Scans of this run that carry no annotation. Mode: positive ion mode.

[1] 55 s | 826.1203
{"x": [644.0060,623.0318,622.0290,205.0980,203.0529,188.0707],
 "int": [3,12,100,13,9,25]}

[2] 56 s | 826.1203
{"x": [624.0289,623.0305,622.0295,205.0968,203.0527,189.0756,188.0708],
 "int": [3,18,100,14,6,3,24]}

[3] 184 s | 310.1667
{"x": [252.0944,251.0916,208.0685,207.0641,175.0384,147.0461,119.0516],
 "int": [19,100,6,22,34,11,5]}

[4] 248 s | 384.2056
{"x": [223.1410,206.1362,205.1311,196.1321,184.1545,183.1503,178.1217,156.1391],
 "int": [4,6,100,3,4,36,21,19]}

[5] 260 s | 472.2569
{"x": [472.2566,469.7476,469.2508,133.0851],
 "int": [100,12,17,6]}

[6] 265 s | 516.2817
{"x": [516.2817,513.7659,513.2778,144.0793,133.0871],
 "int": [100,5,13,6,7]}

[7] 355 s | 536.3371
{"x": [520.3341,519.3297,518.3237,500.3162,185.0770,184.0741,104.1088],
 "int": [6,12,29,6,6,100,22]}

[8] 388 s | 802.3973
{"x": [802.3990,766.3729,640.3312,605.3232,604.3213,587.3213,586.3135,558.3039,557.3111,556.3016,539.2906,538.2950,478.2867,350.1518,338.2773,337.2752,294.0753,220.0374,188.0933,152.0711,140.0704,122.0600],
 "int": [8,10,4,5,16,4,19,5,29,100,5,20,10,7,20,92,7,10,14,27,8,5]}

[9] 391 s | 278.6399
{"x": [244.0302,240.0998,228.9799,216.9800,198.9688,190.9612,184.0723,180.9565,172.9564,163.0128,162.9473,154.9399,149.0115,139.0355,136.9304,133.0684,131.0013,125.0000,112.9916,104.1095,86.0989],
 "int": [15,20,21,59,34,15,100,36,31,18,22,25,19,17,55,17,28,63,74,65,34]}

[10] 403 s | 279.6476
{"x": [257.1025,240.1015,216.9778,198.9672,190.9627,185.0777,184.0741,181.0278,180.9592,172.9520,166.0556,162.9455,154.9413,149.0089,139.0316,136.9325,128.9877,125.0007,118.9198,104.1094,86.0982,71.0760],
 "int": [10,39,23,24,12,11,100,23,21,8,7,10,12,8,18,20,12,83,9,15,19,7]}

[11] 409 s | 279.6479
{"x": [228.9783,216.9782,210.9686,198.9669,192.9585,190.9634,185.0777,184.0736,180.9580,172.9532,167.0244,163.0154,162.9465,154.9419,149.0122,139.0300,136.9322,131.0015,125.0003,112.9923,104.1078,86.0987],
 "int": [15,26,11,24,6,16,8,100,22,14,5,5,10,18,13,8,21,19,20,21,42,13]}

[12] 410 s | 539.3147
{"x": [539.3155,510.2826,509.7785,503.3328,502.3298,502.2607,484.2538,483.2494,473.1978,371.1783,338.2792,337.2729,337.2056,240.1001,212.0537,184.0746,146.9816,104.1080,86.0983],
 "int": [13,5,6,5,17,4,16,100,15,3,3,22,10,4,3,10,15,56,5]}

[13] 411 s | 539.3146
{"x": [539.3121,537.3035,509.7771,503.3305,502.3307,502.2459,499.2147,484.2532,483.2492,473.1997,337.2758,337.2090,319.1993,280.1525,240.1016,212.0526,184.0739,164.9920,146.9824,105.1114,104.1082,86.0986],
 "int": [17,9,7,5,17,5,3,15,100,13,19,7,5,5,3,5,14,4,15,4,53,4]}

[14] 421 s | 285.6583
{"x": [258.0435,244.0277,240.1002,228.9803,216.9763,198.9699,190.9634,184.0753,180.9565,172.9541,163.0160,162.9466,149.0131,139.0326,136.9307,131.0027,125.0008,112.9907,104.1080],
 "int": [9,13,8,16,32,31,15,100,29,17,10,13,33,18,33,14,12,16,52]}

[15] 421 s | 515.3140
{"x": [515.3116,486.2783,485.7765,479.3345,478.3307,478.2673,460.2533,459.2495,449.2015,314.2784,313.2756,240.1001,216.9800,198.9689,184.0734,180.9587,146.9828,104.1082,86.0978],
 "int": [9,5,5,6,17,4,15,100,4,5,27,3,3,4,8,3,15,44,5]}

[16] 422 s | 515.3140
{"x": [515.3146,486.2754,485.7795,479.3376,478.3293,478.2645,460.2557,459.2505,449.2038,314.2797,313.2746,240.1029,216.9818,184.0727,146.9813,105.1112,104.1081,86.0971],
 "int": [10,4,4,7,12,5,13,100,4,5,27,6,3,12,14,4,54,3]}

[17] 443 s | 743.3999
{"x": [561.3803,484.3740,483.3709,227.1294,189.1112,185.0759,184.0719,171.1008],
 "int": [6,32,100,8,7,5,34,11]}

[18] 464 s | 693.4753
{"x": [693.4767,513.3569,184.0736,133.0878],
 "int": [100,6,80,5]}

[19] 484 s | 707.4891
{"x": [707.4941,705.4957,705.4641,184.0746],
 "int": [100,3,2,5]}

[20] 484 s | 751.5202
{"x": [751.5213,320.2639,306.2835,304.2672,291.2336,247.2067,198.1534],
 "int": [100,8,5,14,5,3,5]}

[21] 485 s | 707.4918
{"x": [707.4927,705.4830,291.2292,247.2066],
 "int": [100,2,3,5]}

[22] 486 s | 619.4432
{"x": [619.4402,602.0256,558.0174,541.0092,540.0065,478.9867,477.9896,475.9942,457.9806,455.9884,415.9741,413.9789,411.9866,395.9680,393.9696,373.9661,353.9575,351.9607,331.9543,289.9445,287.9532],
 "int": [100,2,19,6,53,2,18,12,4,10,7,7,2,2,7,2,4,3,4,3,2]}

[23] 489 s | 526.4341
{"x": [524.6033,523.6067,337.2036,328.2112,327.2028,283.1759,177.1135,133.0864,89.0610],
 "int": [26,64,18,14,39,12,32,100,56]}

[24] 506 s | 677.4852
{"x": [677.4841,577.5179,184.0743],
 "int": [100,4,3]}

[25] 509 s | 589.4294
{"x": [589.4315,587.5523,412.3698,411.3636],
 "int": [100,1,2,14]}

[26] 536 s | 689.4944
{"x": [689.4988,687.4790,687.3840,686.4712,391.2414,335.2171],
 "int": [55,100,7,11,5,6]}

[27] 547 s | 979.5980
{"x": [979.6002,699.3649,616.5029,337.2701],
 "int": [100,3,3,3]}

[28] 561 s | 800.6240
{"x": [797.5569,781.5601,780.5580,661.5964,660.6025,659.5999,306.2825,185.0777,184.0746],
 "int": [6,7,11,9,35,72,4,5,100]}

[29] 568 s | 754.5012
{"x": [752.4917,751.5441,751.4628,654.4785,653.4753,337.2733,321.2633,320.2601,313.2755,308.2867,307.2849,306.2805,304.2601,302.2462,261.2255,238.1797,184.0729,148.9981],
 "int": [4,5,6,5,12,10,15,65,6,3,22,100,7,5,5,19,36,6]}

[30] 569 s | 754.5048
{"x": [754.5114,751.4492,654.4756,653.4775,351.2569,338.2755,337.2744,321.2640,320.2603,313.2747,307.2831,306.2802,304.2623,302.2488,238.1808,184.0746],
 "int": [3,4,5,8,3,3,8,7,49,6,22,100,3,11,9,26]}

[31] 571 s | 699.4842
{"x": [699.4781,603.5394,602.5396,601.5259,599.5020,578.5261,577.5208,339.2956,337.2744,313.2742,175.1318,149.1343,135.1179],
 "int": [100,17,5,6,6,4,11,5,4,4,4,4,4]}

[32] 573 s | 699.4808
{"x": [699.4766,697.4811,696.4528,604.5407,603.5327,602.5304,601.5217,600.5128,599.5021,577.5198,575.5010,339.2883,265.2534],
 "int": [100,4,9,6,15,4,11,4,14,8,5,6,6]}

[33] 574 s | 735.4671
{"x": [735.4625,707.4833,692.4825,691.4762,505.3605,337.2722,320.2573,308.2883,307.2856,306.2801,305.2668,304.2636,121.1005],
 "int": [26,5,4,10,3,3,6,5,5,37,21,100,3]}

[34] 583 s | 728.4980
{"x": [728.4995,725.5105,725.4356,630.4888,629.4747,613.4844,605.5411,604.5396,603.5389,599.5079,595.4674,531.4066,389.2538,337.2759,307.2859,306.2782,263.2387,184.0732,148.9977],
 "int": [100,3,3,3,10,3,3,6,20,4,3,10,3,3,3,6,3,3,7]}

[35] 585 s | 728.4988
{"x": [728.4987,726.5058,725.4421,631.4880,630.4848,629.4816,627.4778,613.4856,604.5504,603.5366,600.5068,531.4120,337.2683,337.1109,306.2814,293.2120,277.2195,148.9978],
 "int": [100,3,2,3,2,4,2,3,4,18,2,4,3,3,6,6,4,5]}

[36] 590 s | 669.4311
{"x": [669.4314,667.4050,647.4385,646.9385,646.4292,622.0360,575.5020,313.2777,311.2947],
 "int": [100,14,3,3,9,3,6,3,4]}

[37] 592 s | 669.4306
{"x": [669.4325,667.4034,646.4320,576.5086,575.5096,337.2794],
 "int": [100,22,10,6,9,5]}

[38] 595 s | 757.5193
{"x": [757.5199,755.4581,629.5461,575.5027,433.2352,322.2801,321.2646,320.2579,313.2755,306.2784,185.0751,184.0744],
 "int": [100,8,3,4,4,3,5,31,3,11,7,89]}

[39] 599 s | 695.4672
{"x": [695.4667,693.4514,675.9487,675.4554,601.5187,599.5009,598.4922,597.4891,595.4714,541.4620,524.4543,523.4617,516.4810,337.2728,317.2530,262.2522,261.2182,187.1503,161.1362,147.1198,133.1022,95.0890],
 "int": [24,5,4,7,5,20,48,100,5,9,4,8,4,8,5,12,6,5,4,4,4,5]}

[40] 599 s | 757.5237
{"x": [757.5198,755.4532,754.5450,736.4922,656.4949,601.5190,575.5132,563.3776,434.2310,433.2357,415.2301,337.2723,322.2730,321.2637,320.2615,313.2721,308.2896,307.2884,306.2801,185.0750,184.0742],
 "int": [100,9,4,4,3,3,3,3,4,14,3,6,4,3,13,6,6,5,23,3,84]}

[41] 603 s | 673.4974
{"x": [673.5041,671.4868,670.4471,578.5229,577.5135,576.5159,575.5031,573.4910,393.2686,337.2336,109.1010],
 "int": [100,23,7,8,12,4,18,6,5,5,4]}

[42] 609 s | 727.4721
{"x": [727.4728,725.5065,725.4046,724.4875,704.9765,704.4594,631.5782,631.5058,629.4666,626.5305,613.4727,604.5422,603.5377,600.5032,599.5057,591.3665,339.2865,320.2617,313.2688,302.2513,148.9995],
 "int": [100,5,3,3,4,3,2,3,3,2,3,5,11,3,3,3,4,14,3,3,8]}

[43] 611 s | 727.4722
{"x": [727.4739,725.5089,725.4176,704.9642,704.4731,613.4882,611.4724,604.5425,603.5436,599.5113,339.2900,320.2591,313.2723,149.0016,95.0872],
 "int": [100,9,4,5,10,4,4,11,24,4,7,31,4,7,4]}

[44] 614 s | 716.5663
{"x": [621.5004,599.5061,591.5293,578.5253,577.5196,576.5090,575.5084,555.5175,554.5188,537.5103,536.5043,337.2732,313.2752,305.2676,304.2643,282.2769,272.2587,265.2531],
 "int": [3,4,4,3,14,8,11,4,14,17,48,5,4,18,100,18,7,3]}

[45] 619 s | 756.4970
{"x": [756.4932,734.9900,734.4964,733.9898,733.4880,629.5571,434.2382,433.2398,417.2509,359.2070,337.2794,335.2562,323.2812,322.2745,320.2591,313.2754,309.2981,308.2970,307.2859,306.2791,304.2627,184.0747],
 "int": [100,3,2,3,3,3,4,4,2,3,3,3,4,13,10,4,2,12,4,18,3,26]}

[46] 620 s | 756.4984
{"x": [756.4939,736.4973,734.4891,733.4859,655.5076,629.5462,575.4980,475.2912,433.2336,337.2754,323.2830,322.2758,320.2595,313.2750,309.2983,308.2951,307.2857,306.2787,304.2631,184.0738,120.9672],
 "int": [100,2,3,3,2,3,3,2,7,5,3,16,6,2,3,13,3,14,7,26,2]}

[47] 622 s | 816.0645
{"x": [816.0641,814.5507,185.0756,184.0739],
 "int": [46,9,5,100]}

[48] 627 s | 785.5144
{"x": [785.5137,185.0762,184.0741],
 "int": [43,5,100]}

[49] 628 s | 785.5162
{"x": [785.5143,185.0768,184.0743],
 "int": [62,5,100]}

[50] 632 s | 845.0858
{"x": [845.0842,843.5721,843.5109,737.5017,680.4694,679.4670,657.5939,621.4083,589.4789,563.3840,505.3330,447.2916,282.2813,233.1762,184.0765,177.0547,117.0956,99.0818],
 "int": [100,9,4,2,2,1,2,2,2,2,3,2,2,2,9,2,2,2]}

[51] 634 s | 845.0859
{"x": [845.0840,843.5677,843.4767,737.5085,563.3698,505.3310,184.0731,175.1342,117.0912],
 "int": [100,12,2,1,2,1,5,1,2]}

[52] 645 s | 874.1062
{"x": [874.1030,872.5855,844.0572,795.5494,737.4956,505.3326,447.2935,389.2533,308.3001,282.2779,233.1760,198.1498,157.1225,99.0817],
 "int": [100,8,2,2,2,3,4,2,2,2,2,3,2,2]}

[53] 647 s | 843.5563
{"x": [843.5583,841.5804,841.0523,823.5244,821.0443,820.5591,766.5085,707.4516,649.4142,600.5063,591.3721,533.3313,475.2844,359.2078,339.2873,337.2759,282.2796,200.1222,184.0746,87.0449],
 "int": [100,2,1,1,1,2,2,1,2,2,2,1,2,1,1,3,1,2,5,1]}

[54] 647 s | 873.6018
{"x": [873.6041,795.5475,737.5044,679.4681,563.3925,447.2918,389.2568,283.2807,233.1742,175.1323,157.1255,157.0966,117.0930],
 "int": [100,2,2,2,2,3,2,2,3,4,2,2,2]}

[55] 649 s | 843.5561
{"x": [843.5555,841.5791,820.5470,649.4075,619.5228,618.5156,617.5180,600.5114,599.5019,591.3727,533.3306,475.2837,417.2478,347.1673,339.2854,338.2783,337.2759,335.2598,331.1715,200.1236,184.0751,157.1234],
 "int": [100,3,2,3,2,5,4,4,3,3,3,3,4,3,4,12,21,2,2,2,2,2]}

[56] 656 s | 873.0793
{"x": [873.0800,870.0924,849.5650,823.5457,765.4929,707.4640,649.4180,591.3705,476.2995,417.2452,99.0799,87.0438],
 "int": [100,2,2,2,2,3,2,3,2,4,2,1]}

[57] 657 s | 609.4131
{"x": [609.4120,607.5382,607.4811,310.3048,282.3129,282.2843,280.2675],
 "int": [100,7,7,9,14,8,6]}

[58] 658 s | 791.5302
{"x": [791.5294,789.5419,788.6234,616.5088,615.4935,603.5327,536.2906,535.2891,512.2914,511.2896,483.3016,337.2780,313.2720,184.0741],
 "int": [100,5,2,1,4,1,2,7,1,6,2,1,1,19]}

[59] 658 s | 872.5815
{"x": [872.5756,870.5981,870.1038,850.0866,823.5421,813.5106,708.4556,707.4505,649.4103,592.3597,591.3743,533.3303,475.2902,467.3716,417.2408,359.2026,200.1177,157.1214,115.0758],
 "int": [100,1,1,2,1,2,1,1,3,1,2,2,3,1,3,1,2,1,2]}

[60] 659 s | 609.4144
{"x": [609.4121,607.5233,607.3928,520.5840,313.2756,282.3214],
 "int": [100,9,5,5,6,6]}

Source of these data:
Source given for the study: food metagenome
Mass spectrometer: maXis
Preparation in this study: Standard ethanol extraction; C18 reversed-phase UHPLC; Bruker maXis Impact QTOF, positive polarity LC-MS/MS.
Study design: Global FoodOmics survey of grain, nut, seed and legume foods, each extracted with ethanol and profiled by untargeted LC-MS/MS. The runs compare food types; no intervention is applied.
Material: wheat
Extract: ethanol
Method: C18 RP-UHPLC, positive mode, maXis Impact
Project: GFOP - Food - Plate11 grain nut
